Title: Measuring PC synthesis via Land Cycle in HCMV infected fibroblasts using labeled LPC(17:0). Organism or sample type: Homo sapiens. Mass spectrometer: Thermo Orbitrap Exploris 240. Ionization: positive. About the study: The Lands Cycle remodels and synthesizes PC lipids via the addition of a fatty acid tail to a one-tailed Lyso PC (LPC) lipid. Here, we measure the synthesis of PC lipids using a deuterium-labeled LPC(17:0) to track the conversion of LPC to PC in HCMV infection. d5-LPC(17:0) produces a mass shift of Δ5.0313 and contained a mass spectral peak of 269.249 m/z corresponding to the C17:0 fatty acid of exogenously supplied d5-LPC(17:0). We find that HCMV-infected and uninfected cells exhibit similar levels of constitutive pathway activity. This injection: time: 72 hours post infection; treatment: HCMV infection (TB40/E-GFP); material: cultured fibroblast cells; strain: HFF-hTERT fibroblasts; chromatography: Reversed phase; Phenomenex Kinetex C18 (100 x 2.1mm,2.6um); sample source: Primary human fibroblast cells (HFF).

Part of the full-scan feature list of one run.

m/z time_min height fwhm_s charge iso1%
358.2014 20.31 9.7e5 706 - -
376.2119 20.31 9.5e5 703 - -
436.2694 20.31 8.2e5 650 - -
418.2589 20.31 5.5e5 584 - -
209.1172 20.31 4.7e5 581 - -
404.2068 20.31 3.2e5 569 - -
562.4104 20.31 2.7e5 172 - -
466.2588 20.31 2.1e5 391 - -
464.2643 20.31 1.6e5 453 - -
548.3582 20.31 1.2e5 11 - -
647.5223 20.78 1.3e5 241 - -
591.4595 20.93 3.6e5 551 - -
616.4631 20.99 1.4e5 376 - -
467.1651 21.19 1.3e5 371 - -
442.2948 21.21 1.4e5 342 - -
413.2663 21.31 7.3e5 577 - -
563.4285 21.32 4.2e5 565 - -
985.8978 21.32 1.3e5 3 - -
630.4788 21.48 1.2e5 377 - -
295.9566 21.85 1.6e5 27 - -
445.2334 21.87 1.9e5 7 1 27
278.2454 21.87 1.3e5 537 - -
564.3590 21.87 1.3e5 4 1 25
520.3332 21.87 1.1e5 5 - -
765.6170 21.89 2.2e5 3 - -
760.5852 21.89 1.4e5 3 - -
779.6326 21.89 1.1e5 4 - -
420.8851 21.91 9.3e4 15 - -
608.8773 21.92 1.1e5 13 1 15
692.8354 21.93 1.1e5 12 - -
760.8227 21.93 9.9e4 11 - -
497.3819 21.93 9.1e4 12 - -
430.9139 21.95 4.5e5 13 - -
838.8388 21.96 1.8e5 9 - -
702.8640 21.97 3.1e5 9 1 11
498.9014 21.97 2.7e5 12 1 9
566.8889 21.97 2.6e5 11 - -
770.8516 21.97 2.2e5 9 1 17
362.9265 21.97 1.6e5 14 - -
226.9515 21.98 4.0e5 14 1 5
634.8766 21.99 2.1e5 9 - -
513.8429 22.47 1.1e5 4 - -
765.6171 22.57 4.0e5 3 1 46
760.5859 22.57 2.2e5 3 1 50
779.6327 22.57 2.1e5 3 1 37
746.5701 22.57 1.1e5 3 1 45
774.6016 22.57 1.1e5 3 1 55
513.8428 22.59 6.3e5 3 - -
765.6171 22.72 1.5e5 7 - -
513.8429 23.13 1.8e5 3 - -
282.9050 23.54 1.1e5 81 - -
358.2014 25.99 3.2e5 3 1 18
558.4728 25.99 3.1e5 4 - -
284.2947 25.99 2.8e5 3 1 29
391.2844 25.99 2.2e5 3 1 40
586.5043 25.99 2.1e5 3 - -
418.2588 25.99 1.9e5 3 1 23
478.3162 25.99 1.7e5 3 1 28
436.2695 25.99 1.7e5 3 1 32
404.2068 25.99 1.3e5 3 - -
760.5849 25.99 1.2e5 3 - -
403.2330 25.99 1.2e5 3 - -
765.6164 25.99 1.2e5 3 - -
766.6203 25.99 1.1e5 3 - -
466.2589 25.99 1.0e5 3 - -
338.3418 25.99 1.0e5 3 - -
404.2068 26.49 1.3e5 87 - -
274.2740 26.49 1.1e5 11 1 27
484.2691 26.54 2.1e5 83 - -
221.1172 26.58 9.2e4 23 - -
358.2013 26.59 4.0e5 84 1 26
616.4631 26.59 1.1e5 17 - -
418.2588 26.61 2.6e5 78 - -
423.2139 26.61 2.0e5 58 1 33
483.2717 26.64 1.6e5 18 - -
478.3163 26.66 2.4e5 25 1 35
471.2141 26.66 9.8e4 18 1 35
466.2587 26.67 1.6e5 16 1 33
528.4105 26.68 1.3e5 14 1 33
572.4368 26.68 1.2e5 11 1 33
526.3162 26.69 1.4e5 14 - -
630.4789 26.70 1.0e5 9 1 39
484.3843 26.70 1.0e5 15 1 27
586.4524 26.71 1.1e5 15 1 41
440.3581 26.72 1.0e5 8 - -
498.3999 26.73 1.1e5 16 - -
542.4261 26.74 1.4e5 13 - -
403.2327 26.76 1.2e5 15 1 24
556.4417 26.78 9.2e4 14 1 32
500.3944 26.82 2.7e5 13 1 28
526.4313 26.82 1.8e5 15 1 35
475.2973 26.82 1.6e5 11 1 34
570.4575 26.82 1.6e5 14 - -
658.5099 26.82 1.0e5 13 - -
410.3477 26.82 9.8e4 10 - -
512.4155 26.82 9.3e4 12 - -
358.3680 26.83 1.5e5 14 1 32
614.4838 26.83 1.4e5 12 1 28
497.2789 26.83 1.0e5 10 1 36
584.4731 26.90 1.1e5 12 1 42
482.4051 26.91 1.6e5 14 - -
540.4470 26.92 1.3e5 13 1 26
438.3789 26.92 1.2e5 13 - -
622.5152 26.94 1.1e5 7 1 46
496.4208 26.94 1.1e5 15 1 32
278.2454 26.99 2.7e5 21 - -
313.2738 27.01 9.5e4 17 - -
353.2662 27.06 1.8e5 14 1 22
394.2225 27.07 3.6e5 95 - -
398.3630 27.08 4.2e5 14 1 27
376.2119 27.08 3.6e5 90 - -
420.3448 27.09 1.1e5 14 1 31
702.2140 27.17 1.0e5 4 1 42
441.2248 27.19 2.8e5 88 - -
483.3468 27.21 1.2e5 11 1 38
306.2768 27.27 2.7e5 13 1 22
359.3156 27.28 1.2e5 12 1 31
381.2977 27.29 3.4e5 11 - -
341.3050 27.30 1.6e5 12 - -
399.1779 27.42 4.6e5 82 - -
381.1674 27.42 1.7e5 76 - -
280.1624 27.47 1.1e5 9 - -
478.3890 27.48 7.9e5 15 1 43
450.3578 27.48 4.5e5 14 - -
489.2247 27.48 1.7e5 85 - -
435.3217 27.48 1.2e5 13 - -
804.5467 27.48 1.0e5 10 - -
464.3733 27.49 2.2e5 14 - -
400.1812 27.49 1.3e5 77 - -
371.3156 27.52 2.9e5 13 1 28
803.5429 27.52 1.7e5 9 - -
279.1590 27.53 4.7e5 13 - -
451.3612 27.53 1.5e5 13 1 17
415.2727 27.53 1.4e5 13 - -
429.2402 27.53 1.2e5 11 1 24
209.1172 27.54 1.8e5 90 - -
312.3261 27.57 1.3e5 10 - -
360.3238 27.58 3.3e5 9 1 28
436.2694 27.59 2.8e5 86 - -
558.4728 27.59 9.6e4 52 - -
439.4622 27.60 2.4e5 8 1 34
377.2153 27.60 9.3e4 72 - -
530.4415 27.63 9.3e4 41 - -
489.3130 27.64 1.9e5 8 1 40
366.3731 27.73 2.2e5 10 1 31
441.2976 27.75 3.0e5 14 1 28
419.3157 27.76 5.7e5 15 1 30
520.4361 27.77 3.8e5 13 1 35
506.4204 27.78 9.2e4 13 - -
502.4104 27.80 3.8e5 11 1 32
586.5043 27.80 1.9e5 11 1 39
507.3657 27.81 1.6e5 11 1 29
341.2687 27.81 9.3e4 11 1 26
369.3000 27.82 1.6e5 23 - -
